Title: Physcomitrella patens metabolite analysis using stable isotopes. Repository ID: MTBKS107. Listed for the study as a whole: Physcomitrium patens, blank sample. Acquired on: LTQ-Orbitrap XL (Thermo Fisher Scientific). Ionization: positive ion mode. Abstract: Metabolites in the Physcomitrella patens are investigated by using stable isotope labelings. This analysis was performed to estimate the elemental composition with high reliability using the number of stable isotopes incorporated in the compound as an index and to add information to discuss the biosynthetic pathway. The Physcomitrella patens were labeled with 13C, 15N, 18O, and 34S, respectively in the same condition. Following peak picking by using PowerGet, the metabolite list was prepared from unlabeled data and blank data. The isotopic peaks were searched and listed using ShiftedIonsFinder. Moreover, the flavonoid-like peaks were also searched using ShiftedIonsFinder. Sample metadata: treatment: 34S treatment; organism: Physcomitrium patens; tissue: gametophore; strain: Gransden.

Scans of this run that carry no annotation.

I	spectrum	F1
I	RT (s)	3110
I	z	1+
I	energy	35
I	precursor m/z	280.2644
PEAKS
<128.137, 3>
<142.171, 2>
<151.143, 3>
<156.107, 4>
<161.124, 2>
<163.131, 3>
<170.161, 4>
<179.190, 4>
<189.209, 3>
<196.107, 2>
<210.120, 2>
<245.255, 51>
<263.203, 100>
<264.245, 16>

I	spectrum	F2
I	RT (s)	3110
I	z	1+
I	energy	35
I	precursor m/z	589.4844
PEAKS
<233.275, 2>
<275.279, 2>
<277.246, 2>
<311.344, 3>
<335.339, 3>
<337.300, 3>
<339.383, 3>
<359.446, 2>
<417.480, 3>
<459.399, 2>
<463.376, 2>
<473.446, 3>
<477.390, 10>
<479.460, 6>
<491.406, 12>
<497.443, 28>
<505.488, 10>
<515.513, 11>
<519.396, 3>
<533.486, 3>
<553.435, 4>
<571.484, 100>

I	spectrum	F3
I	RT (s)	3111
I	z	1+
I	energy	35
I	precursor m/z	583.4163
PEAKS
<209.121, 7>
<211.120, 4>
<221.164, 14>
<223.248, 5>
<233.252, 10>
<273.275, 5>
<343.172, 5>
<345.270, 5>
<351.144, 5>
<359.343, 4>
<361.322, 5>
<375.352, 8>
<377.381, 9>
<385.352, 4>
<425.312, 9>
<443.345, 4>
<473.285, 4>
<490.703, 5>
<491.403, 46>
<509.364, 5>
<547.510, 12>
<565.323, 100>

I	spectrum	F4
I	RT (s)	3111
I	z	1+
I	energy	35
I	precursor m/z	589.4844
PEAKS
<463.370, 3>
<464.385, 3>
<473.384, 3>
<474.400, 3>
<477.385, 9>
<478.451, 9>
<479.434, 4>
<480.415, 5>
<491.449, 9>
<492.444, 12>
<497.467, 18>
<498.453, 26>
<505.388, 6>
<506.450, 6>
<515.473, 9>
<516.428, 14>
<519.523, 3>
<520.575, 3>
<534.613, 4>
<554.612, 4>
<571.489, 53>
<572.472, 100>

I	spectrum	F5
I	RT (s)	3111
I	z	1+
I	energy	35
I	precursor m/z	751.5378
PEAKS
<291.242, 5>
<315.284, 3>
<323.379, 3>
<337.277, 5>
<389.280, 3>
<407.166, 6>
<481.346, 6>
<499.432, 4>
<519.353, 4>
<565.312, 5>
<589.491, 100>
<601.452, 3>
<651.234, 3>
<659.441, 5>
<679.451, 8>
<697.597, 9>
<705.639, 3>
<714.377, 3>
<715.383, 14>
<719.146, 3>
<732.626, 7>
<733.308, 59>

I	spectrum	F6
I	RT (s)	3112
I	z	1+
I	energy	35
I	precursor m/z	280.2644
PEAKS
<95.088, 2>
<109.095, 2>
<135.065, 3>
<149.151, 4>
<151.142, 2>
<161.117, 2>
<165.173, 4>
<170.166, 3>
<179.168, 4>
<184.128, 4>
<189.235, 2>
<198.192, 3>
<210.132, 2>
<224.285, 2>
<245.267, 53>
<263.192, 100>
<264.263, 18>

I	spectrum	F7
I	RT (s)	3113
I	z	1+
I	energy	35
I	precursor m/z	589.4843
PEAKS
<233.129, 2>
<311.347, 3>
<337.334, 3>
<339.370, 3>
<373.380, 2>
<377.312, 2>
<385.433, 2>
<403.266, 2>
<417.278, 2>
<463.430, 3>
<473.482, 3>
<477.425, 11>
<479.444, 6>
<487.415, 3>
<491.528, 13>
<497.427, 29>
<505.397, 7>
<515.533, 13>
<519.490, 3>
<533.376, 4>
<553.582, 4>
<571.494, 100>

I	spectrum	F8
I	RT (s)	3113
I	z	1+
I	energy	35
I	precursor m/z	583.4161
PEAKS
<209.223, 5>
<221.210, 14>
<223.185, 4>
<233.211, 6>
<261.266, 4>
<265.252, 5>
<273.254, 4>
<285.219, 4>
<287.262, 4>
<289.241, 5>
<291.327, 4>
<375.277, 6>
<377.332, 10>
<385.254, 5>
<399.338, 5>
<425.350, 8>
<443.493, 5>
<473.319, 6>
<491.408, 57>
<527.379, 4>
<547.381, 16>
<565.267, 100>

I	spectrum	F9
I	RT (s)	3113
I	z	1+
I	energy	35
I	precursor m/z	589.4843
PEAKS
<463.395, 3>
<464.486, 4>
<474.479, 3>
<477.438, 6>
<478.473, 10>
<479.534, 3>
<480.447, 5>
<491.439, 8>
<492.505, 14>
<497.504, 15>
<498.586, 29>
<505.395, 5>
<506.473, 7>
<515.413, 7>
<516.403, 12>
<520.383, 4>
<531.354, 3>
<533.484, 3>
<534.522, 4>
<554.569, 4>
<571.575, 43>
<572.492, 100>

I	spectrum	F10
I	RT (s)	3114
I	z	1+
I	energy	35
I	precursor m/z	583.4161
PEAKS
<210.189, 4>
<221.193, 13>
<247.210, 5>
<283.187, 4>
<327.301, 5>
<360.247, 5>
<364.365, 6>
<371.153, 54>
<376.291, 5>
<386.410, 5>
<426.474, 7>
<431.424, 5>
<444.477, 4>
<477.659, 5>
<491.463, 18>
<492.418, 52>
<504.474, 8>
<510.403, 7>
<548.474, 14>
<565.513, 18>
<566.344, 100>
<567.310, 7>

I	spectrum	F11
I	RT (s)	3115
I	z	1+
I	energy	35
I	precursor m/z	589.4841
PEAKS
<233.201, 3>
<311.352, 3>
<337.361, 4>
<339.352, 3>
<359.343, 3>
<417.253, 2>
<463.379, 3>
<473.459, 3>
<477.374, 9>
<478.476, 3>
<479.493, 6>
<491.452, 12>
<492.453, 3>
<497.425, 22>
<498.457, 8>
<505.374, 6>
<515.464, 12>
<516.453, 3>
<533.382, 3>
<553.551, 4>
<571.414, 100>
<572.486, 24>

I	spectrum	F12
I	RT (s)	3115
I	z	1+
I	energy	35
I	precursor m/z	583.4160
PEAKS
<187.209, 6>
<207.203, 5>
<209.173, 9>
<221.031, 16>
<223.242, 6>
<233.218, 9>
<247.247, 5>
<261.240, 5>
<263.150, 5>
<285.276, 5>
<289.282, 5>
<343.229, 5>
<377.329, 11>
<385.372, 6>
<425.289, 9>
<443.389, 5>
<477.437, 6>
<491.383, 76>
<509.318, 7>
<547.416, 13>
<564.722, 19>
<565.410, 100>

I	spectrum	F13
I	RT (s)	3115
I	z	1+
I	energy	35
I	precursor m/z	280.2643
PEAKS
<135.128, 3>
<149.180, 3>
<151.190, 2>
<163.165, 2>
<165.192, 4>
<170.164, 2>
<175.123, 3>
<179.201, 4>
<198.227, 3>
<210.191, 2>
<245.277, 49>
<263.191, 100>

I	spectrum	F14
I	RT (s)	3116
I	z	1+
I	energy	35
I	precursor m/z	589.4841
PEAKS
<359.385, 3>
<417.367, 3>
<463.434, 4>
<477.403, 12>
<478.362, 11>
<479.428, 4>
<491.376, 17>
<492.421, 13>
<497.400, 26>
<498.479, 31>
<505.423, 8>
<506.496, 8>
<515.440, 12>
<516.446, 15>
<519.495, 4>
<531.411, 4>
<533.508, 4>
<534.510, 4>
<553.409, 3>
<554.411, 4>
<571.432, 80>
<572.491, 100>

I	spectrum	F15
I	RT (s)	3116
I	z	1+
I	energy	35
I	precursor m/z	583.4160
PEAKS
<207.239, 7>
<221.157, 22>
<222.251, 9>
<223.135, 10>
<237.223, 6>
<283.271, 7>
<371.170, 49>
<375.392, 6>
<376.434, 7>
<378.186, 8>
<390.371, 5>
<426.487, 6>
<430.428, 6>
<444.150, 6>
<478.146, 8>
<491.336, 28>
<492.473, 81>
<510.345, 7>
<528.431, 6>
<548.380, 16>
<565.418, 29>
<566.413, 100>

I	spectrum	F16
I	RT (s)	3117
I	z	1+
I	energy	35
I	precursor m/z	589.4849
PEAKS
<335.176, 3>
<337.360, 4>
<339.339, 4>
<417.451, 3>
<463.417, 3>
<473.289, 3>
<477.410, 9>
<478.392, 4>
<479.458, 5>
<491.341, 13>
<492.366, 4>
<497.443, 25>
<498.448, 7>
<505.416, 7>
<506.554, 3>
<515.370, 10>
<516.456, 4>
<519.329, 3>
<533.511, 4>
<553.603, 4>
<571.467, 100>
<572.590, 26>

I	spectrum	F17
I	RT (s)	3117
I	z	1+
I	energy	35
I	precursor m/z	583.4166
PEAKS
<207.249, 6>
<221.075, 28>
<223.228, 6>
<235.277, 6>
<251.233, 5>
<275.285, 7>
<283.325, 6>
<287.262, 6>
<364.282, 6>
<375.346, 8>
<377.337, 10>
<385.380, 7>
<399.337, 7>
<425.404, 17>
<427.361, 7>
<473.450, 6>
<477.312, 6>
<491.362, 100>
<509.313, 6>
<547.422, 16>
<564.876, 33>
<565.499, 91>

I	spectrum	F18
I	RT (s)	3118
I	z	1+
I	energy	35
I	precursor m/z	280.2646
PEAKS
<128.076, 3>
<137.157, 2>
<149.150, 4>
<151.089, 2>
<156.149, 3>
<161.104, 2>
<163.208, 2>
<165.094, 5>
<170.219, 3>
<175.193, 2>
<179.187, 3>
<182.187, 3>
<210.113, 3>
<221.256, 2>
<245.205, 52>
<263.241, 100>
<265.191, 3>

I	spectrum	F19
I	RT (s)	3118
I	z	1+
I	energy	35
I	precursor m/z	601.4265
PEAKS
<181.160, 4>
<207.148, 4>
<209.150, 7>
<221.136, 22>
<223.262, 4>
<287.245, 5>
<301.242, 4>
<375.302, 5>
<377.299, 5>
<391.423, 5>
<393.438, 11>
<417.313, 4>
<425.387, 4>
<435.411, 4>
<443.467, 4>
<491.316, 21>
<508.604, 9>
<509.349, 55>
<564.400, 4>
<565.363, 16>
<582.656, 26>
<583.386, 100>

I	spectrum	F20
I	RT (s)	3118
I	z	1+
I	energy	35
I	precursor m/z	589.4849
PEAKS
<417.439, 3>
<474.410, 4>
<477.419, 8>
<478.402, 13>
<479.489, 5>
<480.532, 6>
<491.417, 12>
<492.436, 14>
<497.467, 16>
<498.526, 34>
<505.352, 7>
<506.406, 9>
<515.472, 11>
<516.494, 17>
<519.367, 4>
<520.376, 3>
<531.376, 4>
<533.521, 4>
<534.433, 4>
<554.585, 5>
<571.660, 69>
<572.521, 100>

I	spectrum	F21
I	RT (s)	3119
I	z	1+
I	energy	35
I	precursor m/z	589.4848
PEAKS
<233.126, 5>
<261.200, 3>
<309.343, 3>
<311.388, 4>
<337.372, 5>
<339.420, 3>
<463.333, 4>
<477.351, 10>
<478.331, 4>
<479.457, 6>
<491.406, 13>
<492.515, 5>
<497.486, 28>
<498.477, 9>
<505.374, 8>
<515.422, 14>
<516.420, 4>
<519.432, 3>
<533.475, 3>
<553.474, 4>
<571.423, 100>
<572.547, 30>

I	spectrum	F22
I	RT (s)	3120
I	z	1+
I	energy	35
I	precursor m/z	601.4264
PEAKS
<203.197, 4>
<207.184, 4>
<209.179, 4>
<221.228, 27>
<285.325, 4>
<287.314, 5>
<301.226, 7>
<375.275, 6>
<377.206, 5>
<391.335, 4>
<393.173, 16>
<425.263, 4>
<435.416, 4>
<443.430, 5>
<491.484, 24>
<508.471, 10>
<509.439, 60>
<527.460, 4>
<564.616, 6>
<565.458, 15>
<582.860, 39>
<583.469, 100>

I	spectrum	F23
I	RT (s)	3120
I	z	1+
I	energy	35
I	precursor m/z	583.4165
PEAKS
<209.190, 7>
<221.088, 25>
<235.134, 6>
<249.198, 4>
<265.249, 5>
<275.252, 6>
<291.190, 4>
<299.344, 4>
<357.260, 6>
<359.240, 5>
<364.323, 6>
<375.317, 10>
<377.358, 9>
<385.264, 9>
<399.397, 6>
<403.277, 6>
<425.397, 13>
<443.194, 5>
<477.508, 5>
<491.385, 100>
<547.366, 10>
<565.292, 94>

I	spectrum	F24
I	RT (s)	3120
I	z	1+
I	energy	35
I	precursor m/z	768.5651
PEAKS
<298.294, 2>
<308.969, 4>
<337.262, 6>
<529.211, 2>
<571.500, 24>
<589.368, 100>
<681.006, 4>
<733.579, 9>
<749.514, 4>
<750.628, 13>

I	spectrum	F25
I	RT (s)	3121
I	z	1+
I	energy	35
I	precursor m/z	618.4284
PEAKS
<181.129, 4>
<209.240, 7>
<221.100, 24>
<222.200, 6>
<224.909, 12>
<287.224, 5>
<299.319, 10>
<325.286, 9>
<352.252, 42>
<364.398, 7>
<365.322, 6>
<378.309, 6>
<391.451, 8>
<472.250, 17>
<481.331, 5>
<525.373, 100>
<526.465, 86>
<538.292, 68>
<581.527, 10>
<582.563, 16>
<599.309, 55>
<600.417, 97>

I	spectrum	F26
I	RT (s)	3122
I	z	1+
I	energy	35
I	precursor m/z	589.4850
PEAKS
<247.230, 3>
<309.200, 3>
<311.367, 5>
<339.321, 5>
<403.432, 3>
<459.455, 3>
<473.447, 3>
<477.401, 10>
<479.488, 5>
<491.320, 16>
<492.452, 5>
<497.412, 26>
<498.552, 9>
<505.347, 7>
<515.457, 12>
<516.491, 5>
<519.482, 4>
<531.475, 3>
<533.481, 3>
<553.542, 3>
<571.490, 100>
<572.540, 29>

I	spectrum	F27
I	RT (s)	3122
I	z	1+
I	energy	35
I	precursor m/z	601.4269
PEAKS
<203.214, 3>
<207.228, 3>
<209.221, 4>
<221.184, 22>
<259.266, 2>
<285.269, 3>
<287.311, 3>
<301.305, 4>
<375.224, 4>
<377.288, 5>
<391.321, 3>
<393.319, 11>
<417.414, 3>
<421.323, 3>
<425.493, 4>
<443.391, 3>
<491.419, 21>
<508.331, 6>
<509.315, 53>
<565.269, 15>
<582.496, 13>
<583.405, 100>

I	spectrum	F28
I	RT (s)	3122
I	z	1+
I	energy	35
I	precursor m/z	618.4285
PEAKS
<207.124, 5>
<221.155, 29>
<222.222, 7>
<225.154, 11>
<247.090, 5>
<299.265, 6>
<311.238, 5>
<325.280, 11>
<352.271, 36>
<364.367, 6>
<365.383, 8>
<389.355, 7>
<391.359, 9>
<459.493, 6>
<472.254, 14>
<525.390, 95>
<526.438, 100>
<538.327, 70>
<581.494, 18>
<582.523, 16>
<599.543, 87>
<600.440, 84>

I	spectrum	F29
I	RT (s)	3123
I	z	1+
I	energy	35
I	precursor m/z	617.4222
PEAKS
<197.144, 2>
<209.235, 3>
<221.171, 13>
<225.161, 6>
<233.189, 3>
<287.309, 3>
<364.277, 4>
<391.271, 3>
<416.258, 2>
<417.282, 3>
<459.360, 3>
<507.482, 3>
<511.496, 3>
<525.336, 100>
<563.465, 3>
<581.403, 12>
<598.761, 15>
<599.420, 38>

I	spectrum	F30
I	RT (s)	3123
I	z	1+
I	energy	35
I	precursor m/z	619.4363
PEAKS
<221.222, 12>
<222.143, 6>
<300.362, 5>
<325.401, 6>
<326.300, 7>
<352.341, 25>
<353.301, 24>
<377.395, 5>
<379.453, 6>
<392.320, 6>
<437.306, 5>
<446.546, 6>
<473.308, 8>
<525.523, 17>
<526.378, 47>
<527.466, 50>
<538.647, 19>
<539.486, 40>
<582.303, 8>
<583.398, 18>
<600.546, 56>
<601.411, 100>

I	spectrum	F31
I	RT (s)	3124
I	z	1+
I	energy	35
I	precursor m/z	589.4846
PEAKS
<233.180, 3>
<309.313, 3>
<311.237, 4>
<337.362, 4>
<417.511, 3>
<459.416, 3>
<463.345, 3>
<473.466, 3>
<477.449, 7>
<479.458, 6>
<491.380, 10>
<492.467, 4>
<497.454, 26>
<498.454, 8>
<505.389, 6>
<515.451, 14>
<516.413, 3>
<519.299, 3>
<533.575, 3>
<553.424, 4>
<571.440, 100>
<572.520, 28>

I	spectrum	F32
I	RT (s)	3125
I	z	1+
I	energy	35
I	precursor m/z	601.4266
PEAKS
<203.159, 4>
<207.180, 3>
<209.263, 6>
<221.132, 24>
<223.169, 3>
<235.297, 3>
<249.250, 3>
<287.217, 3>
<301.226, 4>
<367.257, 3>
<375.336, 5>
<377.323, 5>
<391.306, 3>
<393.377, 9>
<417.294, 4>
<421.325, 3>
<425.384, 3>
<491.328, 20>
<509.325, 59>
<565.452, 15>
<582.502, 17>
<583.373, 100>

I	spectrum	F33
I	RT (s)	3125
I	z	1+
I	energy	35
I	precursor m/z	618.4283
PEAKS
<221.147, 29>
<225.245, 12>
<233.246, 6>
<247.169, 5>
<299.140, 7>
<325.341, 9>
<352.268, 41>
<365.276, 8>
<389.295, 6>
<391.303, 7>
<431.261, 6>
<472.274, 26>
<481.403, 6>
<511.519, 6>
<525.329, 87>
<526.327, 100>
<538.334, 82>
<564.356, 6>
<581.353, 16>
<582.341, 20>
<599.387, 68>
<600.415, 89>

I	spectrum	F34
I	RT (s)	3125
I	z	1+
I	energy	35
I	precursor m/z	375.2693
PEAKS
<121.161, 44>
<145.104, 43>
<157.198, 46>
<159.136, 30>
<161.123, 29>
<171.136, 39>
<173.192, 30>
<175.198, 30>
<187.139, 100>
<209.220, 30>
<223.143, 59>
<225.238, 32>
<235.226, 39>
<239.213, 33>
<253.305, 60>
<265.175, 45>
<279.319, 30>
<283.214, 37>
<291.252, 28>
<319.258, 33>
<347.384, 43>
<357.290, 73>

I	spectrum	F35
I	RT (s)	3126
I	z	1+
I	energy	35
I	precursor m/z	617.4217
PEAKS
<197.239, 3>
<209.188, 2>
<221.152, 12>
<223.268, 2>
<225.224, 5>
<233.216, 3>
<287.331, 2>
<299.089, 3>
<335.407, 3>
<364.363, 3>
<377.157, 2>
<391.391, 2>
<416.268, 3>
<417.184, 3>
<431.279, 4>
<459.271, 2>
<511.460, 4>
<525.423, 100>
<563.444, 3>
<581.416, 11>
<598.768, 13>
<599.448, 41>

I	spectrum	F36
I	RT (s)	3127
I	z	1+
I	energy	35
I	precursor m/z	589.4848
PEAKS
<309.245, 3>
<311.341, 4>
<335.300, 5>
<337.387, 4>
<339.356, 3>
<403.285, 2>
<417.492, 3>
<463.455, 3>
<477.416, 8>
<479.519, 5>
<491.431, 12>
<492.465, 3>
<497.477, 25>
<498.455, 8>
<505.478, 7>
<515.414, 12>
<516.410, 3>
<531.385, 3>
<533.538, 3>
<553.534, 4>
<571.463, 100>
<572.599, 29>

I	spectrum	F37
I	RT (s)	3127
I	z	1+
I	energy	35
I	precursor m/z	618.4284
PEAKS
<209.229, 7>
<221.163, 25>
<222.205, 6>
<225.154, 13>
<233.268, 5>
<299.251, 5>
<325.344, 8>
<352.344, 30>
<364.232, 6>
<365.266, 7>
<378.290, 6>
<390.881, 6>
<431.372, 5>
<459.437, 5>
<472.368, 12>
<525.314, 100>
<526.437, 84>
<538.220, 52>
<581.310, 11>
<582.482, 15>
<599.390, 73>
<600.361, 83>

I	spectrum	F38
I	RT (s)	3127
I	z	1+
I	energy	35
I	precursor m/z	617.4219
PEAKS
<197.250, 3>
<207.199, 3>
<223.198, 2>
<225.137, 4>
<233.175, 3>
<299.205, 3>
<364.382, 4>
<377.317, 3>
<391.301, 4>
<416.256, 3>
<417.235, 4>
<431.343, 4>
<459.276, 3>
<511.298, 4>
<525.338, 100>
<563.243, 2>
<581.399, 11>
<598.802, 19>
<599.479, 38>

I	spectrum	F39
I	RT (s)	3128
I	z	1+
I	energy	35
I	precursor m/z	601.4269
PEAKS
<207.098, 3>
<209.213, 5>
<221.134, 21>
<222.243, 3>
<275.251, 3>
<287.294, 5>
<299.095, 3>
<300.279, 3>
<301.300, 7>
<375.340, 4>
<377.376, 4>
<385.310, 3>
<393.319, 10>
<421.391, 4>
<425.409, 4>
<435.292, 4>
<491.455, 24>
<508.611, 9>
<509.352, 51>
<565.463, 15>
<582.498, 13>
<583.439, 100>

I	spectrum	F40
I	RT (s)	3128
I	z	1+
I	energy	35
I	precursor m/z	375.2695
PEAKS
<121.130, 59>
<145.084, 64>
<157.069, 52>
<161.093, 40>
<169.107, 36>
<171.146, 34>
<173.168, 34>
<175.163, 38>
<185.108, 37>
<197.084, 34>
<209.188, 55>
<223.265, 63>
<225.237, 36>
<235.275, 39>
<239.304, 35>
<253.177, 77>
<265.250, 53>
<279.297, 35>
<283.221, 45>
<319.363, 36>
<347.348, 53>
<357.232, 100>

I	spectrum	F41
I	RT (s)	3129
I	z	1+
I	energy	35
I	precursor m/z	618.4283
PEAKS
<209.222, 4>
<221.143, 18>
<225.112, 7>
<287.231, 5>
<299.201, 5>
<325.226, 11>
<352.190, 18>
<365.232, 4>
<391.369, 6>
<459.336, 4>
<472.247, 20>
<481.283, 4>
<525.376, 100>
<526.403, 30>
<538.335, 74>
<563.352, 4>
<581.364, 13>
<582.335, 9>
<598.835, 22>
<599.512, 50>
<600.374, 37>
<601.421, 8>

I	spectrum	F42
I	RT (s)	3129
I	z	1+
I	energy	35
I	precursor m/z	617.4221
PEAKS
<197.250, 2>
<207.162, 3>
<221.108, 11>
<225.154, 6>
<233.218, 3>
<235.261, 3>
<247.212, 2>
<287.290, 3>
<299.119, 3>
<364.297, 4>
<377.172, 3>
<391.346, 3>
<417.220, 3>
<431.423, 5>
<459.365, 4>
<507.423, 3>
<511.436, 3>
<525.316, 100>
<563.455, 4>
<581.416, 10>
<598.791, 15>
<599.439, 46>

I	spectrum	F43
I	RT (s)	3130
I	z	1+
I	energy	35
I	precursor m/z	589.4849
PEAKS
<261.135, 3>
<309.372, 2>
<311.245, 4>
<335.378, 3>
<339.395, 3>
<399.321, 2>
<403.299, 3>
<417.441, 3>
<449.507, 2>
<459.321, 2>
<463.294, 4>
<473.487, 2>
<477.421, 10>
<479.510, 5>
<491.408, 13>
<497.520, 31>
<505.442, 8>
<515.508, 12>
<519.377, 2>
<533.548, 3>
<553.460, 4>
<571.440, 100>

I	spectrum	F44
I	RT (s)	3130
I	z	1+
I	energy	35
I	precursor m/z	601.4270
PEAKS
<203.189, 2>
<207.242, 4>
<209.238, 4>
<211.223, 3>
<221.141, 18>
<285.214, 3>
<287.248, 3>
<299.301, 3>
<301.284, 5>
<357.397, 3>
<375.380, 4>
<377.216, 4>
<391.337, 3>
<393.315, 5>
<421.401, 3>
<425.372, 4>
<435.335, 3>
<491.351, 18>
<509.280, 52>
<564.460, 3>
<565.469, 11>
<583.287, 100>

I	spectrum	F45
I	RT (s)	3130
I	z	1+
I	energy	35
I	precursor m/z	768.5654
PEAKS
<255.284, 3>
<335.321, 3>
<337.344, 5>
<411.393, 2>
<463.315, 2>
<477.270, 2>
<483.367, 3>
<529.362, 2>
<537.600, 2>
<571.508, 33>
<588.918, 7>
<589.573, 100>
<627.509, 3>
<663.353, 2>
<687.785, 4>
<705.117, 4>
<732.607, 4>
<733.370, 12>
<750.400, 20>

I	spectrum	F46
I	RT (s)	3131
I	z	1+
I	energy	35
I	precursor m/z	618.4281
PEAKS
<221.231, 24>
<225.216, 7>
<299.308, 9>
<325.341, 19>
<352.161, 22>
<391.348, 7>
<417.299, 7>
<431.411, 7>
<472.278, 26>
<481.423, 7>
<511.365, 7>
<524.673, 20>
<525.414, 100>
<526.394, 42>
<527.474, 7>
<538.330, 84>
<581.413, 18>
<582.424, 7>
<598.352, 10>
<599.306, 88>
<600.367, 52>
<601.545, 11>

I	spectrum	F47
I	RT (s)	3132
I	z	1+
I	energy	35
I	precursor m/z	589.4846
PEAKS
<261.190, 2>
<309.305, 2>
<311.309, 5>
<335.322, 4>
<337.374, 3>
<339.294, 3>
<389.457, 3>
<417.440, 3>
<459.329, 2>
<463.364, 4>
<473.566, 3>
<477.433, 11>
<479.545, 6>
<491.449, 12>
<497.406, 27>
<505.483, 8>
<515.492, 10>
<519.447, 3>
<533.519, 3>
<553.493, 5>
<571.452, 100>

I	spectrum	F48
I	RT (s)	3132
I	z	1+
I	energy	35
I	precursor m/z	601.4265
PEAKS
<203.174, 4>
<207.221, 4>
<209.237, 6>
<221.122, 21>
<223.226, 4>
<286.306, 3>
<287.222, 4>
<301.321, 4>
<365.359, 3>
<375.263, 4>
<377.343, 3>
<391.320, 3>
<393.351, 12>
<435.446, 3>
<491.457, 20>
<495.225, 3>
<508.847, 15>
<509.471, 45>
<545.500, 3>
<565.366, 13>
<582.560, 13>
<583.446, 100>

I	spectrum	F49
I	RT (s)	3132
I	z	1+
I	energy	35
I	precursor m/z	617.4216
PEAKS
<207.093, 4>
<209.240, 3>
<221.111, 12>
<223.217, 3>
<225.213, 5>
<287.247, 4>
<299.325, 3>
<309.330, 3>
<335.257, 4>
<364.300, 4>
<415.302, 3>
<416.262, 5>
<417.243, 6>
<431.253, 6>
<507.444, 4>
<511.452, 3>
<525.342, 100>
<543.393, 3>
<563.362, 6>
<581.389, 12>
<598.615, 21>
<599.394, 63>

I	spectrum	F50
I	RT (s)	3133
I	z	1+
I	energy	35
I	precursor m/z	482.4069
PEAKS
<283.175, 100>
<464.426, 15>
<465.191, 80>

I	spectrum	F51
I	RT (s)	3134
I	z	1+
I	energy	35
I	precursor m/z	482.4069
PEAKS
<283.169, 100>
<284.234, 8>
<465.006, 96>
<466.213, 11>

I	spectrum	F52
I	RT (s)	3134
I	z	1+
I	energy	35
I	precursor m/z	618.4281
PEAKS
<207.118, 8>
<221.092, 17>
<222.219, 7>
<224.916, 11>
<247.292, 6>
<299.293, 6>
<325.363, 10>
<352.291, 27>
<391.405, 8>
<401.247, 5>
<431.449, 7>
<432.333, 9>
<437.435, 6>
<472.344, 17>
<525.408, 81>
<526.406, 75>
<538.329, 50>
<543.455, 6>
<581.418, 13>
<582.399, 13>
<599.469, 86>
<600.427, 100>

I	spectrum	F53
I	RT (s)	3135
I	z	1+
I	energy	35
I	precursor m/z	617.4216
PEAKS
<209.019, 5>
<221.221, 16>
<225.186, 6>
<287.197, 5>
<299.290, 4>
<364.245, 4>
<377.280, 5>
<391.225, 6>
<416.323, 5>
<417.267, 6>
<431.241, 8>
<459.357, 6>
<524.729, 11>
<525.492, 100>
<542.639, 4>
<543.521, 4>
<559.313, 6>
<563.347, 4>
<581.536, 12>
<597.933, 6>
<598.709, 47>
<599.425, 77>

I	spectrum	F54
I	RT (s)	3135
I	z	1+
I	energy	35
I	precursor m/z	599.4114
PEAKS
<209.136, 8>
<221.130, 34>
<223.212, 9>
<233.271, 10>
<263.192, 7>
<287.168, 8>
<299.334, 11>
<363.285, 8>
<371.181, 15>
<377.341, 10>
<391.349, 18>
<413.270, 7>
<419.402, 11>
<431.265, 27>
<441.395, 11>
<507.414, 67>
<523.481, 9>
<541.448, 10>
<543.452, 7>
<563.334, 27>
<580.641, 17>
<581.484, 100>

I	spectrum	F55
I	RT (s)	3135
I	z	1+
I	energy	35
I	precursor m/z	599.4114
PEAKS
<209.123, 4>
<221.172, 20>
<233.204, 3>
<235.167, 4>
<247.224, 4>
<287.193, 3>
<301.247, 5>
<313.359, 5>
<357.345, 4>
<367.084, 5>
<377.201, 5>
<385.446, 4>
<393.285, 14>
<435.286, 4>
<491.442, 19>
<508.744, 16>
<509.405, 36>
<527.261, 6>
<545.507, 5>
<565.271, 13>
<582.583, 21>
<583.408, 100>

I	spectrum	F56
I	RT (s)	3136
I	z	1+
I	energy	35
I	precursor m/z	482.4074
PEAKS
<283.184, 100>
<284.318, 7>
<463.408, 2>
<464.444, 9>
<465.049, 90>
<466.152, 11>

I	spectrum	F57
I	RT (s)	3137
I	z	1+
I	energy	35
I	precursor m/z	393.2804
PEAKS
<145.161, 18>
<161.188, 17>
<169.086, 15>
<173.166, 14>
<175.169, 22>
<183.168, 18>
<187.107, 14>
<197.150, 16>
<209.197, 18>
<211.229, 13>
<213.214, 11>
<223.094, 11>
<225.092, 20>
<235.217, 23>
<239.154, 16>
<253.230, 51>
<265.081, 18>
<283.228, 20>
<301.177, 28>
<319.321, 11>
<357.237, 19>
<375.229, 100>

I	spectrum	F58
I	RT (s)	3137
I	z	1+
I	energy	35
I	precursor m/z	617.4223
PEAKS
<221.165, 11>
<225.130, 8>
<233.076, 4>
<287.341, 4>
<309.333, 4>
<311.052, 4>
<364.275, 4>
<391.429, 6>
<417.453, 5>
<431.405, 11>
<506.498, 6>
<507.398, 4>
<511.489, 6>
<524.829, 28>
<525.546, 63>
<542.455, 5>
<559.441, 5>
<560.495, 5>
<581.409, 12>
<597.795, 5>
<598.663, 67>
<599.504, 100>

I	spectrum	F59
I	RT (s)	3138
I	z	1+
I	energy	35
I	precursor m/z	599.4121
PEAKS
<209.224, 10>
<221.155, 28>
<233.212, 7>
<247.280, 8>
<287.236, 10>
<359.307, 6>
<365.407, 9>
<371.227, 19>
<373.179, 7>
<377.247, 10>
<391.475, 15>
<413.266, 7>
<431.376, 19>
<441.272, 8>
<493.330, 7>
<507.305, 65>
<525.414, 7>
<539.264, 8>
<541.313, 15>
<543.320, 8>
<563.335, 24>
<581.320, 100>

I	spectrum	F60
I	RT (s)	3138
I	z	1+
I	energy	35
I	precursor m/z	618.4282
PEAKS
<221.179, 12>
<287.322, 5>
<325.268, 8>
<352.276, 25>
<364.146, 5>
<365.267, 5>
<431.369, 5>
<432.371, 6>
<472.280, 15>
<508.441, 5>
<512.256, 5>
<519.231, 5>
<520.363, 6>
<525.507, 30>
<526.399, 49>
<538.432, 39>
<543.440, 6>
<544.348, 8>
<581.445, 6>
<582.422, 15>
<599.566, 75>
<600.434, 100>

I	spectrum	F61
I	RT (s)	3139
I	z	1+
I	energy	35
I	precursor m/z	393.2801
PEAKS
<157.186, 43>
<159.185, 19>
<161.177, 28>
<169.086, 26>
<173.112, 19>
<175.175, 24>
<183.233, 22>
<187.202, 20>
<197.174, 28>
<209.150, 32>
<211.175, 19>
<223.246, 19>
<225.140, 23>
<235.163, 43>
<239.100, 28>
<253.167, 64>
<265.255, 23>
<271.138, 18>
<283.239, 27>
<301.167, 36>
<357.357, 22>
<375.298, 100>

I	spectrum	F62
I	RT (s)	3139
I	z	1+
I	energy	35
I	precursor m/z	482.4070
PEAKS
<283.194, 100>
<464.942, 100>

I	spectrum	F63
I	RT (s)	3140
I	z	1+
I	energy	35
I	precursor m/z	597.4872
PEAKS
<221.212, 33>
<233.225, 9>
<247.271, 7>
<299.238, 14>
<365.346, 8>
<371.209, 22>
<377.266, 10>
<391.299, 15>
<401.429, 7>
<413.359, 9>
<419.335, 7>
<431.226, 16>
<441.211, 9>
<493.237, 7>
<507.383, 74>
<539.177, 8>
<541.395, 12>
<543.379, 7>
<553.266, 7>
<563.438, 26>
<567.409, 7>
<581.349, 100>
